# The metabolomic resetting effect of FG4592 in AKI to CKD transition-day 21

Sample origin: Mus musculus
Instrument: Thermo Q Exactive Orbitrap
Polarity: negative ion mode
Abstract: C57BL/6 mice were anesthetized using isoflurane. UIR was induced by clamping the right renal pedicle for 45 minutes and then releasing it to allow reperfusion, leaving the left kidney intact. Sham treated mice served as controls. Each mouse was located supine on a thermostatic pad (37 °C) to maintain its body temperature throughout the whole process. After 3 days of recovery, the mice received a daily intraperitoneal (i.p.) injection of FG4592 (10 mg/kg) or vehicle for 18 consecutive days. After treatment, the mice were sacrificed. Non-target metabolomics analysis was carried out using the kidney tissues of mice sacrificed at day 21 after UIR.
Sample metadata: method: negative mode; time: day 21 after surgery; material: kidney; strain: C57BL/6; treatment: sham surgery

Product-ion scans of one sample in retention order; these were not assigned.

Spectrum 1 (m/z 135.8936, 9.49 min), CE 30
strong (>30%): 92.024 93.033 135.894
medium (5-30%): 92.049 93.044 99.924 108.044 109.003
weak (<5%): 80.964 93.028

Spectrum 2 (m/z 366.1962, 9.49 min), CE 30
strong (>30%): 366.197
weak (<5%): 83.885 283.207

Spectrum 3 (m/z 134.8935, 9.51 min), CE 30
strong (>30%): 134.894
medium (5-30%): 92.024
weak (<5%): 99.925 107.035

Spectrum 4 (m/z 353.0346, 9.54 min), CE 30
strong (>30%): 273.078
medium (5-30%): 61.987 274.082

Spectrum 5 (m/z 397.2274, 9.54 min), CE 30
strong (>30%): 397.228
weak (<5%): 59.090 61.987 78.938 80.027 94.979 103.963 193.129 232.143

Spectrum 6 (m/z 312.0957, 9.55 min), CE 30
strong (>30%): 134.046
medium (5-30%): 269.131

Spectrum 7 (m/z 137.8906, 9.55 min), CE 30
strong (>30%): 93.033 109.003 137.891
medium (5-30%): 65.997 93.044 94.028 94.035 110.023
weak (<5%): 68.013 99.924 123.031

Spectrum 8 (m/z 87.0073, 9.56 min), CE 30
strong (>30%): 87.007
medium (5-30%): 59.012
weak (<5%): 59.984 63.005

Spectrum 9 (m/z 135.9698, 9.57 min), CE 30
strong (>30%): 92.024 93.033 135.970
medium (5-30%): 80.964 92.049 93.044 99.924 108.044 109.003
weak (<5%): 65.013

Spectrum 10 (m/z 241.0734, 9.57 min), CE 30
strong (>30%): 241.074
medium (5-30%): 198.067 225.149
weak (<5%): 181.159 199.071

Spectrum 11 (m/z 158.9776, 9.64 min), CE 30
strong (>30%): 130.982
medium (5-30%): 97.064 102.987 131.983
weak (<5%): 74.023 113.096 114.091 115.075 116.049 158.978

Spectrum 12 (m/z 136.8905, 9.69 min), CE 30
strong (>30%): 93.033 136.891
medium (5-30%): 93.044 109.003
weak (<5%): 65.997 92.049 94.028 99.924 108.044
